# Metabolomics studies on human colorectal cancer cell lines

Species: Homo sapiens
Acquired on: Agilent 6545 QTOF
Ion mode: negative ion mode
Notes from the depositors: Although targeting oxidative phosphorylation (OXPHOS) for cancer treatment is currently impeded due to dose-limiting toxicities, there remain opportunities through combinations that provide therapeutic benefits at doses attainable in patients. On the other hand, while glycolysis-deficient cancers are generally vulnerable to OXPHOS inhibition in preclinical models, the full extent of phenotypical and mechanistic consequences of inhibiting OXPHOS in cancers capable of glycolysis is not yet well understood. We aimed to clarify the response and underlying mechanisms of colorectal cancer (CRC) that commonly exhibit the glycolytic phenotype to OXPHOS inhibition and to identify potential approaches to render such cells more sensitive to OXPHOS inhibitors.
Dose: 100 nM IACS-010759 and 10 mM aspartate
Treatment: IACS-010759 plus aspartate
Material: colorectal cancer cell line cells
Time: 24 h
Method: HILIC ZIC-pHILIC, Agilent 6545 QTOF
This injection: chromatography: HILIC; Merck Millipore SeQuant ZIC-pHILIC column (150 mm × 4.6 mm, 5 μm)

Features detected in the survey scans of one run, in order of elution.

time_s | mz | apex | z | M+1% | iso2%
1567 | 242.978 | 2.1e3 | - | - | -
1568 | 409.923 | 3.4e3 | - | - | -
1568 | 606.862 | 2.4e3 | - | - | -
1570 | 329.924 | 4.0e3 | - | - | -
1570 | 512.873 | 2.9e3 | - | - | -
1570 | 197.971 | 2.1e3 | - | - | -
1571 | 173.121 | 2.5e3 | - | - | -
1572 | 198.955 | 9.7e3 | - | - | -
1572 | 198.970 | 7.1e3 | - | - | -
1572 | 173.104 | 4.7e3 | - | - | -
1572 | 411.112 | 3.1e3 | - | - | -
1572 | 589.879 | 2.2e3 | - | - | -
1573 | 434.123 | 2.1e3 | - | - | -
1574 | 232.940 | 5.6e3 | - | - | -
1574 | 590.851 | 3.6e3 | - | - | -
1575 | 252.998 | 5.0e3 | - | - | -
1575 | 257.925 | 2.3e3 | - | - | -
1576 | 417.095 | 7.7e3 | - | - | -
1576 | 587.855 | 3.4e3 | - | - | -
1576 | 344.062 | 2.5e3 | - | - | -
1577 | 198.960 | 9.9e3 | - | - | -
1577 | 668.827 | 2.2e3 | - | - | -
1577 | 156.947 | 2.0e3 | - | - | -
1577 | 390.890 | 5.4e3 | - | - | -
1577 | 389.914 | 3.1e3 | - | - | -
1578 | 466.892 | 7.5e3 | 1 | 29 | -
1579 | 509.878 | 2.6e3 | - | - | -
1579 | 603.986 | 2.5e3 | - | - | -
1581 | 667.829 | 2.8e3 | - | - | -
1581 | 302.928 | 2.1e3 | - | - | -
1583 | 589.879 | 2.9e3 | - | - | -
1583 | 173.973 | 2.6e3 | - | - | -
1584 | 544.873 | 2.5e3 | - | - | -
1584 | 566.848 | 2.1e3 | - | - | -
1585 | 198.954 | 1.0e4 | - | - | -
1585 | 488.876 | 2.9e3 | - | - | -
1585 | 198.968 | 7.5e3 | - | - | -
1585 | 249.994 | 4.1e3 | - | - | -
1585 | 487.900 | 2.8e3 | - | - | -
1585 | 570.869 | 2.1e3 | 1 | 49 | -
1586 | 336.920 | 2.2e3 | - | - | -
1586 | 259.920 | 2.0e3 | - | - | -
1587 | 510.875 | 8.5e3 | - | - | -
1587 | 232.942 | 5.8e3 | - | - | -
1587 | 411.111 | 4.1e3 | - | - | -
1588 | 197.973 | 2.3e3 | - | - | -
1589 | 336.898 | 4.5e3 | - | - | -
1589 | 242.979 | 2.1e3 | - | - | -
1591 | 198.960 | 9.9e3 | - | - | -
1591 | 96.960 | 6.4e3 | - | - | -
1594 | 164.051 | 3.9e3 | - | - | -
1595 | 466.893 | 6.5e3 | - | - | -
1596 | 411.112 | 4.3e3 | - | - | -
1596 | 242.979 | 2.0e3 | - | - | -
1597 | 174.957 | 3.4e3 | - | - | -
1598 | 198.955 | 1.0e4 | - | - | -
1598 | 251.031 | 3.1e3 | - | - | -
1598 | 390.911 | 2.6e3 | - | - | -
1599 | 96.990 | 3.5e3 | - | - | -
1599 | 274.913 | 2.5e3 | - | - | -
1600 | 208.042 | 3.2e3 | - | - | -
1600 | 329.946 | 2.1e3 | - | - | -
1600 | 326.051 | 2.0e3 | - | - | -
1600 | 253.018 | 6.0e3 | - | - | -
1600 | 326.032 | 2.9e3 | - | - | -
1601 | 272.902 | 3.5e3 | - | - | -
1602 | 268.009 | 2.2e3 | - | - | -
1602 | 467.892 | 2.2e3 | - | - | -
1603 | 173.973 | 2.5e3 | - | - | -
1603 | 434.122 | 2.4e3 | - | - | -
1604 | 233.020 | 3.8e3 | - | - | -
1604 | 347.102 | 3.2e3 | - | - | -
1604 | 389.913 | 3.0e3 | - | - | -
1606 | 208.025 | 5.7e3 | - | - | -
1606 | 197.975 | 2.3e3 | - | - | -
1606 | 197.959 | 3.4e3 | - | - | -
1606 | 302.928 | 2.4e3 | - | - | -
1606 | 335.043 | 2.1e3 | - | - | -
1608 | 198.959 | 1.0e4 | - | - | -
1609 | 197.963 | 2.9e3 | - | - | -
1609 | 334.547 | 2.0e3 | - | - | -
1610 | 370.883 | 3.0e3 | - | - | -
1610 | 165.036 | 3.0e3 | - | - | -
1611 | 411.111 | 5.5e3 | - | - | -
1611 | 544.870 | 2.7e3 | - | - | -
1612 | 240.142 | 2.2e3 | - | - | -
1613 | 326.030 | 3.5e3 | - | - | -
1613 | 249.994 | 3.4e3 | - | - | -
1613 | 603.986 | 2.2e3 | - | - | -
1614 | 326.035 | 2.2e3 | - | - | -
1614 | 347.106 | 2.6e3 | - | - | -
1616 | 436.109 | 4.7e3 | - | - | -
1616 | 191.036 | 3.1e3 | - | - | -
1616 | 303.544 | 2.5e3 | - | - | -
1616 | 147.029 | 2.3e3 | - | - | -
1618 | 589.852 | 5.3e3 | - | - | -
1618 | 335.037 | 3.2e3 | - | - | -
1619 | 258.940 | 3.9e3 | - | - | -
1619 | 468.892 | 2.2e3 | - | - | -
1619 | 412.114 | 2.1e3 | - | - | -
1619 | 257.925 | 2.1e3 | - | - | -
1620 | 165.018 | 3.5e3 | - | - | -
1620 | 488.873 | 2.7e3 | - | - | -
1620 | 196.905 | 2.1e3 | - | - | -
1621 | 510.901 | 3.3e3 | - | - | -
1621 | 242.978 | 2.2e3 | - | - | -
1621 | 199.955 | 2.1e3 | - | - | -
1622 | 373.082 | 2.4e3 | - | - | -
1622 | 240.160 | 2.0e3 | - | - | -
1623 | 233.039 | 2.4e3 | - | - | -
1623 | 603.986 | 2.2e3 | - | - | -
1623 | 293.900 | 2.0e3 | - | - | -
1624 | 466.892 | 7.5e3 | - | - | -
1624 | 390.911 | 2.8e3 | - | - | -
1624 | 78.978 | 2.2e3 | - | - | -
1625 | 640.859 | 3.0e3 | - | - | -
1625 | 121.044 | 2.0e3 | - | - | -
1627 | 272.902 | 3.4e3 | - | - | -
1627 | 347.103 | 2.9e3 | - | - | -
1627 | 335.042 | 2.6e3 | - | - | -
1629 | 197.974 | 2.1e3 | - | - | -
1629 | 648.818 | 3.0e3 | - | - | -
1629 | 274.912 | 2.9e3 | - | - | -
1630 | 335.037 | 2.3e3 | - | - | -
1631 | 546.843 | 2.3e3 | - | - | -
1633 | 198.970 | 7.2e3 | - | - | -
1633 | 196.904 | 2.3e3 | - | - | -
1633 | 666.829 | 5.6e3 | - | - | -
1634 | 389.914 | 3.3e3 | - | - | -
1634 | 352.871 | 2.4e3 | - | - | -
1634 | 334.859 | 2.1e3 | - | - | -
1635 | 344.062 | 3.1e3 | - | - | -
1635 | 390.912 | 2.7e3 | - | - | -
1635 | 326.032 | 2.7e3 | - | - | -
1635 | 467.892 | 2.4e3 | - | - | -
1635 | 416.087 | 2.1e3 | - | - | -
1635 | 468.890 | 2.3e3 | - | - | -
1636 | 544.845 | 6.1e3 | - | - | -
1636 | 570.841 | 4.1e3 | - | - | -
1636 | 335.045 | 2.1e3 | - | - | -
1637 | 410.900 | 4.0e3 | - | - | -
1637 | 622.821 | 2.3e3 | - | - | -
1638 | 335.058 | 2.2e3 | - | - | -
1639 | 466.893 | 7.3e3 | - | - | -
1639 | 487.900 | 3.2e3 | - | - | -
1640 | 436.108 | 4.9e3 | - | - | -
1642 | 164.035 | 7.4e3 | - | - | -
1642 | 467.892 | 2.6e3 | - | - | -
1643 | 326.032 | 2.8e3 | - | - | -
1643 | 197.973 | 2.1e3 | - | - | -
1644 | 565.854 | 2.6e3 | - | - | -
1644 | 545.844 | 2.5e3 | - | - | -
1644 | 250.966 | 2.1e3 | - | - | -
1646 | 564.855 | 9.2e3 | - | - | -
1646 | 409.901 | 7.7e3 | - | - | -
1646 | 274.893 | 5.9e3 | - | - | -
1646 | 409.923 | 4.9e3 | - | - | -
1646 | 335.901 | 2.2e3 | - | - | -
1647 | 426.078 | 4.2e3 | 2 | 58 | -
1647 | 272.903 | 3.2e3 | - | - | -
1647 | 196.904 | 2.4e3 | - | - | -
1648 | 418.098 | 2.6e3 | - | - | -
1648 | 437.088 | 2.4e3 | - | - | -
1648 | 335.042 | 3.0e3 | - | - | -
1648 | 544.869 | 2.6e3 | - | - | -
1648 | 329.092 | 2.1e3 | - | - | -
1650 | 370.881 | 3.6e3 | - | - | -
1650 | 389.914 | 2.7e3 | - | - | -
1650 | 334.565 | 2.4e3 | - | - | -
1650 | 411.111 | 1.0e4 | - | - | -
1650 | 641.832 | 3.1e3 | - | - | -
1650 | 642.831 | 3.0e3 | - | - | -
1650 | 337.899 | 2.6e3 | - | - | -
1651 | 390.912 | 2.7e3 | - | - | -
1651 | 437.094 | 2.0e3 | - | - | -
1652 | 344.062 | 2.9e3 | - | - | -
1652 | 563.856 | 1.0e4 | - | - | -
1652 | 436.110 | 5.0e3 | - | - | -
1652 | 391.092 | 2.5e3 | - | - | -
1652 | 196.908 | 2.2e3 | - | - | -
1652 | 325.539 | 2.0e3 | - | - | -
1654 | 718.809 | 2.1e3 | 1 | 53 | -
1655 | 352.869 | 2.1e3 | - | - | -
1656 | 640.833 | 7.8e3 | - | - | -
1656 | 434.098 | 5.3e3 | - | - | -
1656 | 336.919 | 4.0e3 | - | - | -
1656 | 242.103 | 3.1e3 | - | - | -
1656 | 488.875 | 2.9e3 | - | - | -
1656 | 156.959 | 2.1e3 | - | - | -
1659 | 252.997 | 3.3e3 | - | - | -
1660 | 396.887 | 2.2e3 | - | - | -
1660 | 147.029 | 2.1e3 | - | - | -
1662 | 389.913 | 3.1e3 | - | - | -
1662 | 238.127 | 7.3e3 | - | - | -
1663 | 128.035 | 2.0e3 | - | - | -
1664 | 306.076 | 5.3e3 | - | - | -
1664 | 294.897 | 2.3e3 | - | - | -
1664 | 474.841 | 3.2e3 | 1 | 43 | -
1664 | 240.160 | 3.1e3 | - | - | -
1664 | 362.055 | 2.1e3 | - | - | -
